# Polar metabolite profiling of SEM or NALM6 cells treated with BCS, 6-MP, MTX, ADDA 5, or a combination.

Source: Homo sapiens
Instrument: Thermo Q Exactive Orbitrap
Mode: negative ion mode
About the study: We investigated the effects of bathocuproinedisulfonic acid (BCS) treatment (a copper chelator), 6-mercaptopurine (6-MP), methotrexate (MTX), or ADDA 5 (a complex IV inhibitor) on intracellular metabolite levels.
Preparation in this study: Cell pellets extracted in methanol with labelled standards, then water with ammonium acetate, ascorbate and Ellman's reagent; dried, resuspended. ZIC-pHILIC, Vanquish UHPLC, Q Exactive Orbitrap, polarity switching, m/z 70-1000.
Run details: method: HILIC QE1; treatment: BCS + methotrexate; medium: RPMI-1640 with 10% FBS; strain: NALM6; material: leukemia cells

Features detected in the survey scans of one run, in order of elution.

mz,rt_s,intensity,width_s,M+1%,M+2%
230.995,268,2.5e6,10,-,-
257.956,268,2.4e6,7,-,-
91.727,268,2.4e6,19,-,-
395.176,268,2.2e6,29,-,-
394.759,268,2.2e6,8,-,-
398.957,270,5.0e6,10,-,-
278.984,270,4.6e6,5,-,-
261.990,270,2.0e6,8,-,-
237.977,273,3.3e6,3,-,-
228.008,273,2.4e6,16,-,-
257.948,273,1.8e6,6,-,-
321.986,275,6.3e6,7,-,-
244.008,275,1.3e6,11,-,-
345.002,275,1.2e6,5,-,-
410.961,276,4.2e6,5,-,-
243.991,277,2.1e6,10,-,-
228.997,278,6.7e6,5,-,-
398.957,278,4.6e6,12,-,-
234.985,278,4.1e6,13,-,-
394.923,278,2.8e6,10,-,-
123.986,278,2.7e6,10,-,-
259.963,278,1.9e6,8,-,-
309.994,278,1.2e6,4,-,-
175.010,279,7.1e6,6,-,-
212.984,279,6.4e6,21,-,-
234.970,279,4.6e6,6,-,-
134.007,279,4.4e6,13,-,-
258.008,279,4.4e6,4,-,-
98.743,279,4.4e6,8,-,-
257.960,279,4.4e6,8,-,-
154.985,279,4.3e6,8,-,-
229.959,279,4.2e6,5,-,-
232.993,279,4.1e6,8,-,-
258.004,279,3.8e6,10,-,-
258.090,279,3.5e6,7,-,-
188.984,279,3.4e6,21,-,-
177.979,279,3.3e6,6,-,-
225.997,279,3.3e6,10,-,-
256.975,279,3.1e6,7,-,-
207.983,279,3.1e6,6,-,-
126.986,279,2.9e6,11,-,-
235.978,279,2.7e6,6,-,-
184.023,279,2.6e6,8,-,-
168.046,279,2.5e6,6,-,-
243.985,279,2.3e6,6,-,-
436.045,279,2.3e6,8,-,-
212.018,279,1.9e6,6,-,-
394.909,279,1.3e6,6,-,-
286.972,279,1.2e6,5,-,-
310.987,279,1.1e6,10,-,-
278.998,279,9.9e5,11,-,-
395.037,279,8.0e5,7,-,-
307.004,281,4.2e6,5,-,-
185.969,281,4.0e6,8,-,-
257.872,281,2.6e6,13,-,-
241.974,281,1.8e6,19,-,-
232.986,281,1.7e6,13,-,-
394.755,281,1.6e6,10,-,-
246.970,281,1.1e6,7,-,-
322.980,281,9.4e5,10,-,-
395.023,281,7.0e5,5,-,-
302.015,281,5.9e5,6,-,-
262.984,283,3.5e6,3,-,-
257.955,283,1.9e6,8,-,-
366.971,283,1.8e6,20,-,-
233.977,283,1.4e6,4,-,-
263.998,283,9.7e5,2,-,-
395.181,283,9.0e5,6,-,-
381.982,284,6.1e6,7,18,-
167.005,284,5.2e6,13,-,-
137.105,284,4.8e6,14,-,-
812.920,284,4.0e6,11,-,-
382.966,284,3.5e6,4,-,-
229.977,284,2.8e6,5,-,-
426.956,284,2.3e6,5,-,-
416.947,284,2.2e6,5,-,-
426.938,284,2.1e6,7,-,-
274.001,284,2.0e6,8,-,-
290.991,284,1.9e6,4,-,-
594.979,284,1.8e6,5,25,-
261.966,284,1.7e6,4,-,-
183.971,284,1.6e6,11,-,-
123.009,284,1.4e6,19,-,-
413.084,284,1.2e6,5,-,-
587.996,284,7.3e5,8,-,-
343.967,284,5.0e5,3,-,-
319.970,284,4.6e5,5,-,-
259.018,284,4.3e5,6,-,-
123.015,286,2.5e6,11,-,-
115.004,286,8.4e5,13,-,-
593.982,286,7.4e5,7,-,-
129.039,286,5.7e5,6,-,-
170.010,287,2.0e6,8,-,-
212.075,287,1.0e6,6,-,-
131.091,287,9.4e5,8,-,-
173.009,287,9.0e5,8,-,-
168.013,287,7.9e5,8,-,-
182.995,287,7.8e5,8,-,-
293.176,287,6.9e5,10,-,-
153.031,287,5.2e5,13,-,-
348.996,287,5.1e5,6,-,-
321.002,287,5.0e5,8,-,-
588.992,289,3.5e5,6,-,-
128.035,289,5.4e6,21,-,-
191.020,289,3.9e6,16,-,-
233.030,289,3.8e6,6,-,-
272.003,289,2.7e6,6,-,-
101.025,289,2.1e6,18,-,-
426.938,289,1.8e6,5,-,-
380.987,289,1.6e6,12,-,-
111.009,289,1.6e6,13,-,-
88.988,289,1.4e6,13,-,-
276.017,289,1.3e6,5,-,-
99.009,289,1.3e6,13,-,-
85.004,289,1.2e6,13,-,-
255.234,289,1.1e6,4,-,-
109.041,289,1.0e6,8,-,-
261.062,289,7.1e5,8,-,-
458.903,289,7.0e5,2,-,-
192.030,289,6.7e5,5,-,-
306.967,289,6.2e5,3,-,-
106.041,289,6.2e5,5,-,-
183.013,289,5.5e5,10,-,-
139.023,289,4.8e5,10,-,-
343.967,289,4.7e5,4,-,-
372.958,289,4.7e5,3,-,-
294.994,289,4.6e5,4,-,-
258.008,289,3.9e5,3,-,-
383.968,289,3.7e5,3,-,-
338.976,289,3.4e5,2,-,-
245.972,290,4.8e6,4,7,6
641.945,290,3.7e6,5,-,-
364.991,290,3.5e6,5,11,14
586.993,290,3.4e6,6,-,-
269.039,290,3.3e6,10,-,-
351.012,290,2.3e6,12,14,-
347.043,290,2.1e6,5,14,-
367.007,290,1.6e6,14,-,-
391.034,290,1.0e6,6,-,-
379.979,290,8.7e5,5,-,-
283.265,290,5.2e5,10,-,-
395.015,290,4.7e5,6,-,-
417.950,290,3.9e5,4,-,-
365.975,290,3.6e5,3,-,-
460.901,290,3.6e5,3,-,-
117.019,291,6.4e5,13,-,-
167.989,291,6.0e5,21,-,-
228.013,295,6.6e6,6,-,-
272.003,295,2.5e6,10,-,-
351.012,295,2.2e6,6,-,-
207.051,295,1.5e6,13,-,-
212.057,295,1.4e6,10,-,-
231.983,295,9.1e5,3,-,-
154.058,295,8.3e5,8,-,-
352.972,295,7.2e5,9,-,-
148.044,295,5.9e5,8,-,-
293.176,295,5.6e5,3,-,-
270.043,295,5.1e5,10,-,-
126.020,295,4.9e5,6,-,-
74.025,295,4.6e5,6,-,-
125.047,295,4.1e5,6,-,-
394.931,297,5.2e5,4,-,-
228.013,300,7.1e6,4,-,-
335.017,300,5.8e6,4,-,-
229.987,300,5.3e6,3,-,-
269.039,300,2.2e6,4,-,-
275.980,300,2.0e6,4,-,-
276.988,300,1.8e6,3,-,-
249.062,300,5.3e5,4,-,-
245.972,305,6.2e6,3,7,-
381.982,305,6.2e6,3,-,-
276.988,305,6.0e6,3,-,-
350.976,305,4.9e6,3,21,15
586.993,305,3.7e6,4,-,-
260.993,305,3.3e6,4,-,-
625.950,305,2.9e6,3,27,21
303.975,305,2.7e6,4,-,-
275.980,305,2.5e6,3,-,-
273.977,305,2.4e6,3,-,-
416.947,305,2.4e6,3,-,-
351.012,305,2.2e6,3,11,10
391.034,305,2.1e6,4,15,-
347.043,305,2.0e6,4,-,-
793.938,305,1.9e6,10,-,-
641.945,305,1.9e6,4,24,12
380.987,305,1.8e6,3,-,-
232.974,305,1.8e6,3,-,-
410.961,305,1.8e6,3,-,-
379.979,305,1.7e6,4,-,-
255.233,305,1.5e6,3,-,-
229.977,305,1.4e6,3,23,-
203.083,305,1.4e6,11,-,-
99.009,305,1.3e6,8,-,-
261.981,305,1.3e6,4,-,-
193.008,305,1.2e6,26,-,-
458.903,305,1.2e6,4,-,-
316.040,305,1.1e6,4,-,-
289.038,305,1.1e6,4,-,-
233.982,305,1.1e6,4,-,-
378.972,305,1.0e6,4,-,-
261.967,305,8.4e5,4,-,-
242.982,305,8.3e5,4,-,-
290.991,305,8.0e5,4,-,-
170.995,305,7.8e5,22,-,-
283.265,305,7.5e5,3,-,-
398.957,305,7.3e5,3,-,-
98.743,305,7.3e5,21,-,-
593.980,305,7.0e5,4,-,-
151.981,305,6.8e5,22,-,-
249.062,305,6.4e5,8,-,-
261.062,305,6.0e5,4,-,-
346.047,305,6.0e5,4,-,-
134.047,305,5.9e5,69,-,-
278.983,305,5.8e5,2,-,-
383.978,305,5.6e5,4,-,-
460.901,305,5.4e5,4,-,-
295.885,305,5.4e5,8,-,-
343.967,305,5.3e5,4,-,-
427.940,305,5.2e5,4,-,-
142.015,305,5.0e5,13,-,-
293.176,305,5.0e5,23,-,-
198.986,305,4.6e5,22,-,-
197.003,305,4.4e5,24,-,-
365.975,305,4.3e5,4,-,-
363.038,305,4.0e5,4,-,-
275.973,305,3.9e5,6,-,-
286.920,305,3.9e5,3,-,-
212.057,307,3.1e6,19,-,-
136.040,307,2.2e6,21,-,-
154.058,307,1.2e6,13,-,-
94.981,307,7.4e5,21,-,-
201.982,307,5.2e5,22,-,-
171.988,307,3.5e5,26,-,-
128.035,308,5.6e6,13,-,-
229.016,308,1.4e6,23,-,-
99.009,308,1.3e6,5,-,-
260.987,308,8.0e5,4,-,-
200.998,308,7.7e5,26,-,-
257.971,308,4.0e5,8,-,-
140.035,310,4.3e5,22,-,-
95.014,310,3.8e5,18,-,-
177.031,310,3.6e5,26,-,-
394.923,311,3.5e5,10,-,-
460.901,311,3.5e5,8,-,-
261.967,314,3.9e5,8,-,-
99.009,315,1.2e6,6,-,-
246.023,315,5.5e5,3,-,-
187.042,315,4.4e5,16,-,-
761.966,316,4.2e5,19,-,-
179.056,316,3.7e5,21,-,-
272.003,319,3.6e6,19,14,-
212.075,319,5.5e5,19,-,-
178.992,319,3.8e5,26,-,-
139.051,319,3.7e5,19,-,-
372.958,319,3.6e5,8,-,-
128.035,321,7.0e6,30,-,-
83.025,321,9.5e5,34,-,-
161.036,321,4.9e5,42,-,-
153.019,321,3.9e5,19,-,-
111.020,321,3.4e5,26,-,-
99.009,323,2.7e6,6,-,-
302.985,323,5.5e5,4,-,-
284.975,323,4.4e5,6,-,-
72.993,323,3.4e5,8,-,-
349.014,324,6.1e5,16,-,-
303.045,324,3.8e5,4,-,-
258.023,324,3.5e5,3,-,-
111.009,327,5.2e6,19,-,-
242.177,327,6.0e5,8,-,-
641.945,327,5.4e5,5,-,-
398.968,327,4.1e5,8,-,-
85.030,329,5.9e6,13,-,-
726.995,329,5.4e6,14,43,-
138.020,329,4.8e6,19,-,-
272.003,329,2.8e6,6,18,-
144.997,329,2.3e6,10,-,-
126.986,329,1.7e6,32,-,-
170.010,329,1.6e6,85,-,-
127.004,329,1.3e6,11,-,-
141.020,329,6.0e5,10,-,-
232.974,329,4.4e5,6,-,-
394.924,329,3.9e5,6,-,-
199.991,329,3.8e5,32,-,-
408.047,330,7.2e5,5,-,-
319.004,330,6.3e5,8,-,-
347.026,331,6.6e6,4,11,-
112.954,331,6.5e6,8,-,-
390.038,331,5.4e6,4,-,-
308.982,331,4.9e6,4,12,-
276.988,331,4.7e6,3,10,-
284.845,331,4.2e6,4,-,-
426.938,331,3.9e6,4,-,-
155.993,331,3.7e6,8,-,-
586.993,331,3.6e6,10,-,-
289.038,331,3.5e6,4,9,-
350.009,331,3.2e6,6,-,-
260.993,331,3.1e6,6,-,-
226.997,331,3.0e6,4,-,-
409.044,331,3.0e6,4,12,-
383.048,331,2.9e6,3,-,-
373.022,331,2.8e6,4,13,-
106.996,331,2.7e6,32,-,-
316.040,331,2.5e6,4,24,-
302.985,331,2.3e6,3,-,-
167.994,331,2.2e6,8,-,-
394.992,331,2.1e6,4,-,-
306.020,331,2.1e6,4,11,-
245.016,331,2.0e6,6,-,-
286.843,331,1.9e6,4,-,-
261.010,331,1.9e6,4,-,-
246.023,331,1.8e6,4,13,-
394.987,331,1.6e6,5,-,-
379.979,331,1.5e6,8,-,-
305.052,331,1.5e6,4,-,-
474.959,331,1.4e6,3,19,-
371.874,331,1.1e6,5,-,-
307.004,331,9.9e5,2,-,-
228.993,331,9.4e5,3,-,-
395.001,331,8.9e5,6,-,-
410.961,331,8.8e5,6,-,-
254.016,331,7.4e5,3,-,-
337.013,331,7.4e5,4,-,-
288.041,331,7.3e5,8,27,41
553.005,331,7.3e5,7,29,-
372.026,331,6.8e5,5,-,-
398.957,331,6.7e5,8,-,-
245.031,331,6.5e5,4,-,-
394.931,331,6.0e5,3,-,-
284.975,331,6.0e5,6,-,-
593.979,331,6.0e5,8,-,-
362.042,331,5.3e5,4,-,-
366.987,331,5.2e5,8,-,-
263.041,331,5.1e5,7,-,-
259.046,331,5.0e5,6,-,-
373.872,331,4.7e5,3,-,-
247.046,331,4.7e5,4,-,-
294.994,331,4.5e5,5,-,-
377.054,331,3.9e5,17,-,-
323.063,331,3.8e5,5,-,-
292.966,331,3.5e5,3,-,-
389.018,331,3.4e5,6,-,-
422.005,331,3.4e5,13,-,-
537.010,334,6.7e6,3,-,-
364.990,334,5.9e6,3,-,-
390.038,334,4.3e6,2,-,-
335.017,334,4.1e6,3,-,-
409.044,334,3.3e6,3,-,-
426.938,334,2.8e6,3,27,-
226.997,334,2.7e6,3,-,-
350.010,334,2.1e6,3,-,-
302.985,334,1.7e6,3,-,-
229.987,334,1.4e6,3,-,-
277.944,334,1.3e6,6,-,-
553.006,334,1.0e6,3,-,-
410.960,334,9.8e5,3,25,-
228.993,334,9.1e5,3,-,-
350.993,334,8.5e5,4,31,-
408.048,334,8.0e5,3,-,-
587.996,334,7.9e5,12,-,-
261.967,334,5.8e5,10,-,-
608.975,334,5.7e5,4,-,-
584.977,334,5.6e5,6,-,-
384.051,334,5.5e5,4,-,-
219.015,334,5.4e5,16,-,-
131.024,334,5.0e5,6,-,-
261.949,334,4.5e5,6,-,-
426.954,334,4.4e5,3,-,-
255.013,334,4.2e5,6,-,-
407.028,334,3.9e5,10,-,-
369.008,334,3.7e5,4,-,-
626.954,334,3.6e5,6,-,-
91.727,334,3.6e5,11,-,-
583.061,334,3.5e5,6,-,-
208.986,335,1.0e6,27,-,-
396.970,337,9.2e5,8,-,-
573.032,338,3.7e5,8,-,-
383.048,339,4.4e6,3,13,3
259.985,339,4.0e6,4,-,-
307.989,339,3.7e6,4,-,-
102.020,339,3.4e6,18,-,-
226.997,339,3.1e6,3,-,-
172.025,339,3.0e6,59,-,-
83.014,339,2.7e6,18,-,-
272.003,339,2.7e6,5,-,-
556.024,339,2.6e6,5,-,-
308.981,339,2.5e6,4,-,-
124.988,339,2.3e6,21,-,-
276.988,339,2.2e6,3,-,-
259.978,339,1.9e6,5,-,-
365.037,339,1.8e6,3,9,-
260.993,339,1.8e6,4,-,-
364.053,339,1.6e6,4,-,-
302.985,339,1.6e6,4,-,-
350.976,339,1.5e6,5,-,-
216.015,339,1.4e6,29,-,-
316.040,339,1.4e6,3,-,-
245.016,339,1.2e6,5,-,-
355.052,339,1.1e6,3,-,-
401.058,339,1.1e6,5,8,-
307.004,339,1.1e6,4,-,-
